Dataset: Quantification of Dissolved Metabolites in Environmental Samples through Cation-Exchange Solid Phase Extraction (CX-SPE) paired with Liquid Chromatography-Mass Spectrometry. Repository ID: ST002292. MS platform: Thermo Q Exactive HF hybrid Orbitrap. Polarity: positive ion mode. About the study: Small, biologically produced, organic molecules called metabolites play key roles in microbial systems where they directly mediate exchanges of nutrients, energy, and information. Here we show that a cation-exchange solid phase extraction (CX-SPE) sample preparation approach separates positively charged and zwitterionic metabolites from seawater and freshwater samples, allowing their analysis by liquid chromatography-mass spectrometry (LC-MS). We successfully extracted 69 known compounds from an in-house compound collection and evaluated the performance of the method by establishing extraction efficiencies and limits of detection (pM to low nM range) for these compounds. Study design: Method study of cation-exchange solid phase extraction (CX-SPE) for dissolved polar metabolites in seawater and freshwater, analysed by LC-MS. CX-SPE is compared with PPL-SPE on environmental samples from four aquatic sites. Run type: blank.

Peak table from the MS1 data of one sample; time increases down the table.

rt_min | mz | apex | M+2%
11.51 | 391.961 | 2.6e4 | -
11.51 | 68.050 | 1.6e4 | -
11.51 | 188.032 | 1.6e4 | -
11.51 | 127.050 | 1.5e4 | -
11.53 | 88.040 | 1.5e4 | -
11.56 | 194.997 | 2.1e4 | -
11.56 | 150.014 | 1.8e4 | -
11.57 | 259.033 | 1.7e4 | -
11.57 | 438.830 | 1.6e4 | -
11.59 | 378.863 | 2.5e4 | -
11.59 | 93.034 | 1.9e4 | -
11.59 | 678.996 | 1.6e4 | -
11.61 | 356.881 | 5.7e4 | -
11.61 | 279.903 | 2.6e4 | -
11.62 | 304.900 | 1.8e4 | -
11.64 | 213.094 | 3.7e4 | -
11.65 | 180.102 | 1.6e4 | -
11.65 | 416.374 | 1.6e4 | -
11.69 | 335.978 | 2.2e4 | -
11.70 | 217.082 | 1.8e4 | -
11.72 | 90.056 | 1.3e5 | -
11.73 | 422.185 | 1.6e4 | -
11.75 | 148.060 | 6.4e4 | -
11.77 | 76.040 | 5.6e4 | -
11.78 | 209.013 | 2.5e4 | -
11.80 | 576.193 | 2.3e4 | -
11.80 | 325.113 | 1.9e4 | -
11.81 | 103.051 | 9.8e4 | -
11.81 | 131.163 | 2.0e4 | -
11.81 | 97.029 | 1.8e4 | -
11.83 | 132.077 | 4.1e4 | -
11.83 | 85.029 | 1.6e4 | -
11.85 | 117.066 | 8.8e4 | -
11.85 | 387.087 | 2.8e4 | -
11.85 | 127.039 | 1.9e4 | -
11.86 | 116.082 | 2.3e4 | -
11.86 | 139.098 | 1.9e4 | -
11.86 | 381.080 | 1.6e4 | -
11.86 | 128.118 | 1.6e4 | -
11.86 | 145.050 | 1.6e4 | -
11.88 | 114.103 | 3.4e4 | -
11.88 | 130.098 | 2.6e4 | -
11.88 | 336.862 | 2.2e4 | -
11.89 | 361.154 | 2.0e4 | -
11.91 | 133.063 | 1.9e4 | -
11.91 | 227.201 | 1.7e4 | -
11.93 | 276.895 | 2.1e4 | -
11.96 | 432.238 | 2.1e4 | -
12.01 | 210.040 | 8.3e4 | -
12.01 | 198.085 | 3.6e4 | -
12.01 | 304.900 | 1.5e4 | -
12.02 | 268.093 | 6.9e4 | -
12.02 | 280.900 | 1.6e4 | -
12.02 | 358.844 | 1.5e4 | -
12.04 | 176.103 | 7.7e4 | -
12.06 | 199.991 | 1.5e4 | -
12.07 | 134.045 | 4.8e4 | -
12.07 | 384.221 | 1.6e4 | -
12.09 | 347.139 | 2.7e4 | -
12.09 | 322.867 | 2.6e4 | -
12.12 | 140.959 | 7.4e4 | -
12.12 | 203.114 | 2.5e4 | -
12.12 | 136.076 | 1.8e4 | -
12.14 | 294.952 | 6.9e4 | -
12.14 | 178.009 | 2.4e4 | -
12.15 | 352.047 | 2.3e4 | -
12.15 | 274.996 | 1.8e4 | -
12.17 | 300.885 | 7.0e4 | -
12.17 | 314.018 | 2.9e4 | -
12.17 | 478.865 | 1.7e4 | -
12.20 | 133.064 | 2.0e4 | -
12.22 | 201.033 | 5.8e4 | -
12.22 | 223.015 | 1.5e4 | -
12.23 | 467.147 | 1.5e4 | -
12.25 | 134.097 | 2.3e4 | -
12.25 | 148.112 | 1.7e4 | -
12.27 | 70.066 | 1.1e5 | -
12.27 | 112.062 | 9.4e4 | -
12.27 | 96.056 | 8.1e4 | -
12.27 | 120.056 | 4.6e4 | -
12.27 | 97.051 | 3.0e4 | -
12.27 | 84.081 | 1.8e4 | -
12.28 | 120.081 | 2.3e4 | -
12.30 | 161.092 | 2.0e4 | -
12.32 | 161.129 | 4.7e4 | -
12.32 | 144.081 | 2.4e4 | -
12.32 | 167.093 | 1.5e4 | -
12.32 | 79.042 | 1.5e4 | -
12.33 | 106.053 | 3.6e4 | -
12.35 | 242.223 | 1.7e4 | -
12.37 | 218.936 | 8.5e4 | -
12.37 | 135.067 | 1.6e4 | -
12.37 | 422.869 | 1.5e4 | -
12.38 | 207.018 | 5.0e4 | -
12.38 | 292.876 | 3.6e4 | -
12.40 | 340.042 | 1.7e4 | -
12.41 | 120.941 | 1.6e4 | -
12.46 | 108.081 | 1.6e4 | -
12.48 | 256.059 | 4.6e4 | -
12.48 | 362.023 | 4.3e4 | -
12.48 | 164.107 | 1.6e4 | -
12.48 | 262.900 | 1.6e4 | -
12.50 | 240.918 | 3.3e4 | -
12.50 | 186.953 | 1.7e4 | -
12.51 | 214.984 | 2.5e4 | -
12.51 | 296.918 | 2.0e4 | -
12.51 | 402.016 | 1.9e4 | -
12.51 | 290.884 | 1.5e4 | -
12.53 | 101.080 | 1.6e4 | -
12.55 | 181.034 | 8.0e4 | -
12.55 | 402.884 | 1.8e4 | -
12.56 | 133.064 | 1.9e4 | -
12.56 | 230.150 | 1.9e4 | -
12.58 | 232.912 | 1.6e4 | -
12.59 | 587.751 | 2.7e4 | -
12.59 | 137.107 | 1.5e4 | -
12.63 | 398.125 | 3.1e4 | -
12.66 | 483.110 | 8.4e4 | -
12.66 | 337.154 | 4.2e4 | -
12.66 | 379.150 | 3.8e4 | -
12.66 | 505.093 | 2.5e4 | -
12.66 | 89.042 | 2.1e4 | -
12.66 | 477.104 | 1.9e4 | -
12.66 | 482.107 | 1.9e4 | -
12.66 | 157.134 | 1.8e4 | -
12.66 | 195.088 | 1.5e4 | -
12.67 | 371.187 | 1.4e5 | -
12.67 | 588.233 | 1.0e5 | -
12.67 | 435.105 | 9.0e4 | -
12.67 | 461.128 | 7.5e4 | -
12.67 | 393.120 | 6.9e4 | -
12.67 | 178.986 | 3.9e4 | -
12.67 | 457.087 | 2.6e4 | -
12.67 | 374.195 | 2.5e4 | -
12.67 | 527.158 | 1.9e4 | -
12.67 | 375.139 | 1.7e4 | -
12.67 | 610.215 | 1.7e4 | -
12.67 | 416.373 | 1.6e4 | -
12.69 | 106.053 | 4.2e4 | -
12.69 | 731.303 | 1.8e4 | -
12.69 | 252.048 | 1.5e4 | -
12.71 | 587.249 | 3.5e4 | -
12.71 | 437.101 | 2.7e4 | -
12.71 | 260.056 | 2.2e4 | -
12.71 | 141.983 | 2.2e4 | -
12.72 | 521.180 | 4.4e4 | -
12.72 | 92.071 | 3.5e4 | -
12.72 | 543.162 | 3.3e4 | -
12.72 | 204.979 | 2.4e4 | -
12.72 | 571.151 | 2.0e4 | -
12.72 | 422.075 | 1.8e4 | -
12.72 | 162.998 | 1.7e4 | -
12.72 | 722.510 | 1.6e4 | -
12.74 | 378.111 | 4.8e4 | -
12.74 | 333.039 | 4.3e4 | -
12.74 | 355.021 | 3.2e4 | -
12.74 | 105.074 | 1.8e4 | -
12.76 | 216.995 | 1.4e5 | -
12.76 | 127.025 | 8.2e4 | -
12.76 | 294.969 | 6.6e4 | -
12.76 | 311.057 | 3.8e4 | -
12.76 | 93.045 | 3.8e4 | -
12.76 | 195.013 | 2.2e4 | -
12.76 | 172.024 | 2.0e4 | -
12.77 | 400.093 | 3.9e4 | -
12.79 | 228.998 | 1.2e5 | -
12.79 | 246.964 | 3.4e4 | -
12.79 | 286.956 | 1.8e4 | -
12.79 | 383.010 | 1.6e4 | -
12.79 | 244.972 | 1.6e4 | -
12.79 | 428.082 | 1.6e4 | -
12.80 | 238.977 | 7.1e4 | -
12.80 | 278.969 | 2.0e4 | -
12.80 | 164.971 | 1.8e4 | -
12.80 | 458.052 | 1.8e4 | -
12.80 | 296.045 | 1.8e4 | -
12.80 | 183.040 | 1.6e4 | -
12.80 | 128.071 | 1.5e4 | -
12.82 | 334.962 | 2.4e4 | -
12.84 | 184.980 | 2.3e4 | -
12.84 | 369.101 | 1.7e4 | -
12.89 | 340.042 | 1.7e4 | -
12.90 | 139.988 | 4.9e4 | -
12.90 | 200.968 | 2.0e4 | -
13.00 | 120.941 | 1.9e4 | -
13.00 | 262.900 | 1.7e4 | -
13.00 | 276.895 | 1.6e4 | -
13.02 | 362.023 | 4.9e4 | -
13.02 | 252.025 | 4.0e4 | -
13.03 | 149.060 | 1.5e4 | -
13.07 | 250.892 | 4.7e4 | -
13.07 | 115.123 | 3.6e4 | -
13.07 | 186.953 | 1.7e4 | -
13.08 | 212.033 | 1.0e5 | -
13.10 | 130.958 | 1.7e4 | -
13.11 | 78.956 | 4.9e4 | -
13.11 | 202.934 | 3.0e4 | -
13.16 | 296.053 | 6.0e4 | -
13.16 | 402.016 | 2.7e4 | -
13.16 | 380.900 | 1.5e4 | -
13.21 | 166.975 | 6.1e4 | -
13.36 | 178.993 | 4.2e4 | -
13.38 | 208.934 | 3.0e4 | -
13.41 | 193.002 | 4.5e4 | -
13.41 | 268.893 | 1.7e4 | -
13.48 | 332.869 | 2.4e4 | -
13.48 | 322.867 | 2.2e4 | -
13.53 | 186.912 | 4.7e4 | -
13.53 | 112.062 | 4.1e4 | -
13.53 | 129.957 | 2.9e4 | -
13.53 | 294.874 | 1.9e4 | -
13.53 | 213.970 | 1.6e4 | -
13.54 | 222.950 | 1.8e4 | -
13.54 | 357.990 | 1.7e4 | -
13.56 | 200.975 | 2.5e4 | -
13.57 | 164.930 | 4.4e4 | -
13.57 | 191.988 | 1.9e4 | -
13.59 | 296.918 | 3.2e4 | -
13.59 | 304.900 | 1.7e4 | -
13.59 | 210.930 | 1.6e4 | -
13.61 | 198.965 | 1.7e4 | -
13.64 | 220.947 | 1.7e4 | -
13.67 | 230.916 | 4.2e4 | -
13.69 | 86.072 | 1.5e4 | -
13.71 | 105.045 | 6.0e4 | -
13.71 | 226.905 | 3.9e4 | -
13.71 | 402.883 | 2.4e4 | -
13.72 | 260.981 | 2.3e4 | -
13.72 | 232.912 | 1.9e4 | -
13.76 | 220.925 | 2.4e4 | -
13.77 | 274.910 | 1.3e5 | -
13.77 | 292.876 | 5.1e4 | -
13.77 | 290.884 | 2.2e4 | -
13.77 | 180.982 | 1.7e4 | -
13.79 | 162.929 | 2.1e4 | -
13.84 | 246.965 | 3.1e4 | -
13.84 | 317.997 | 1.6e4 | -
13.87 | 268.947 | 2.7e4 | -
13.87 | 540.211 | 1.5e4 | -
13.89 | 202.922 | 3.6e4 | -
13.89 | 184.920 | 2.7e4 | -
13.89 | 304.176 | 1.6e4 | -
13.90 | 156.991 | 7.3e4 | -
13.90 | 102.067 | 6.5e4 | -
13.90 | 99.092 | 3.1e4 | -
13.90 | 144.113 | 3.1e4 | -
13.90 | 158.986 | 3.0e4 | -
13.90 | 115.964 | 2.6e4 | -
13.90 | 137.082 | 1.5e4 | -
13.94 | 142.948 | 3.4e4 | -
13.95 | 318.901 | 3.2e4 | -
13.95 | 322.910 | 2.5e4 | -
14.02 | 126.970 | 3.5e4 | -
14.03 | 140.986 | 7.6e4 | -
14.03 | 239.149 | 1.5e4 | -
14.05 | 376.008 | 1.6e4 | -
14.07 | 340.882 | 5.1e4 | -
14.07 | 276.962 | 1.5e4 | -
14.10 | 380.875 | 2.5e4 | -
14.12 | 422.869 | 2.1e4 | -
14.12 | 146.926 | 2.0e4 | -
14.12 | 398.841 | 1.9e4 | -
14.12 | 241.155 | 1.9e4 | -
14.12 | 304.900 | 1.5e4 | -
14.12 | 216.970 | 1.5e4 | -
14.13 | 96.958 | 1.8e4 | -
14.15 | 254.980 | 1.6e4 | -
14.28 | 414.904 | 1.8e4 | -
14.30 | 320.111 | 8.0e4 | -
14.30 | 364.935 | 3.2e4 | -
14.30 | 321.103 | 2.8e4 | -
14.30 | 590.890 | 2.1e4 | -
14.30 | 352.929 | 1.8e4 | -
14.30 | 554.923 | 1.6e4 | -
14.30 | 447.347 | 1.6e4 | -
14.31 | 448.959 | 3.6e4 | -
14.33 | 308.939 | 1.3e5 | -
14.33 | 458.053 | 7.3e4 | -
14.33 | 374.911 | 4.7e4 | -
14.33 | 304.923 | 4.7e4 | -
14.33 | 284.921 | 3.6e4 | -
14.33 | 492.923 | 3.2e4 | -
14.33 | 480.035 | 2.4e4 | -
14.33 | 682.029 | 2.0e4 | -
14.33 | 324.914 | 1.9e4 | -
14.33 | 414.930 | 1.9e4 | -
14.33 | 306.920 | 1.8e4 | -
14.33 | 694.916 | 1.6e4 | -
14.34 | 262.939 | 5.1e4 | -
14.34 | 286.957 | 5.0e4 | -
14.34 | 309.973 | 4.9e4 | -
14.34 | 326.905 | 3.4e4 | -
14.34 | 248.961 | 2.9e4 | -
14.34 | 465.985 | 2.9e4 | -
14.34 | 486.915 | 2.3e4 | -
14.39 | 247.968 | 4.4e4 | -
14.41 | 91.030 | 1.4e5 | -
14.41 | 466.990 | 1.6e4 | -
14.41 | 542.915 | 1.6e4 | -
14.43 | 366.914 | 8.9e4 | -
14.43 | 388.896 | 4.6e4 | -
14.43 | 358.942 | 2.8e4 | -
14.43 | 148.112 | 1.8e4 | -
14.43 | 382.888 | 1.5e4 | -
14.49 | 380.924 | 2.6e4 | -
14.57 | 310.877 | 3.1e4 | -
14.59 | 302.905 | 2.6e4 | -
14.61 | 290.908 | 2.4e4 | -
14.61 | 222.879 | 1.8e4 | -
14.62 | 196.941 | 8.5e4 | -
14.62 | 270.885 | 4.7e4 | -
14.62 | 346.054 | 4.6e4 | -
14.62 | 262.913 | 4.2e4 | -
14.62 | 268.926 | 3.4e4 | -
14.62 | 376.008 | 3.0e4 | -
14.62 | 338.872 | 2.5e4 | -
14.62 | 368.037 | 2.2e4 | -
14.62 | 314.854 | 1.9e4 | -
14.62 | 224.022 | 1.5e4 | -
14.64 | 134.967 | 9.6e4 | -
14.64 | 298.880 | 6.2e4 | -
14.64 | 172.922 | 2.6e4 | -
14.64 | 487.986 | 1.7e4 | -
14.65 | 466.004 | 2.2e4 | -
14.65 | 410.857 | 1.9e4 | -
14.67 | 276.898 | 1.1e5 | -
14.67 | 396.847 | 3.1e4 | -
14.69 | 418.829 | 2.5e4 | -
14.69 | 254.916 | 2.1e4 | -
14.69 | 495.958 | 1.7e4 | -
14.70 | 388.875 | 3.1e4 | -
14.70 | 220.887 | 2.6e4 | -
14.75 | 300.844 | 3.4e4 | -
14.75 | 286.866 | 1.7e4 | -
14.75 | 205.947 | 1.6e4 | -
14.77 | 346.844 | 2.5e4 | -
14.77 | 313.996 | 2.0e4 | -
14.77 | 322.826 | 1.8e4 | -
14.77 | 516.797 | 1.6e4 | -
14.78 | 207.109 | 7.0e4 | -
14.80 | 424.848 | 2.3e4 | -
14.80 | 504.783 | 1.8e4 | -
14.82 | 184.949 | 7.8e4 | -
14.82 | 296.046 | 6.0e4 | -
14.82 | 398.812 | 5.3e4 | -
14.82 | 304.899 | 4.2e4 | -
14.82 | 420.793 | 1.9e4 | -
14.82 | 644.718 | 1.7e4 | -
14.82 | 229.199 | 1.7e4 | -
14.82 | 432.238 | 1.6e4 | -
14.83 | 220.916 | 1.2e5 | -
14.83 | 622.736 | 4.4e4 | -
14.83 | 593.925 | 4.0e4 | -
14.83 | 190.108 | 1.7e4 | -
14.85 | 264.884 | 7.1e4 | -
14.85 | 722.864 | 2.7e4 | -
14.85 | 126.078 | 2.0e4 | -
14.85 | 228.123 | 1.8e4 | -
14.86 | 133.028 | 1.3e5 | -
14.86 | 183.965 | 1.2e5 | -
14.86 | 372.926 | 6.7e4 | -
14.86 | 497.831 | 5.6e4 | -
14.86 | 251.991 | 3.9e4 | -
14.86 | 223.977 | 3.8e4 | -
14.86 | 384.832 | 3.6e4 | -
14.86 | 727.819 | 3.1e4 | -
14.86 | 216.079 | 2.8e4 | -
14.86 | 218.975 | 2.1e4 | -
14.86 | 260.001 | 2.0e4 | -
14.86 | 179.010 | 1.9e4 | -
14.86 | 195.088 | 1.8e4 | -
14.86 | 597.959 | 1.7e4 | -
14.88 | 502.787 | 1.1e5 | -
14.88 | 278.862 | 9.8e4 | -
14.88 | 252.977 | 9.5e4 | -
14.88 | 217.077 | 9.0e4 | -
14.88 | 492.876 | 5.8e4 | -
14.88 | 248.022 | 4.3e4 | -
14.88 | 607.870 | 4.2e4 | -
14.88 | 144.934 | 4.0e4 | -
14.88 | 290.072 | 3.9e4 | -
14.88 | 482.965 | 3.0e4 | -
14.88 | 235.951 | 3.0e4 | -
14.90 | 455.860 | 2.0e4 | -
14.91 | 133.028 | 1.4e5 | -
14.91 | 105.045 | 4.9e4 | -
14.91 | 612.826 | 4.7e4 | -
14.91 | 460.815 | 4.5e4 | -
14.91 | 617.781 | 4.2e4 | -
14.91 | 602.914 | 3.2e4 | -
14.91 | 742.686 | 2.5e4 | -
14.91 | 442.274 | 2.3e4 | -
14.91 | 717.908 | 2.1e4 | -
14.91 | 591.403 | 2.0e4 | -
14.91 | 257.128 | 1.9e4 | -
14.91 | 384.221 | 1.6e4 | -
14.93 | 240.906 | 8.2e4 | -
14.93 | 377.882 | 7.8e4 | -
14.93 | 487.921 | 4.0e4 | -
14.93 | 367.971 | 3.3e4 | -
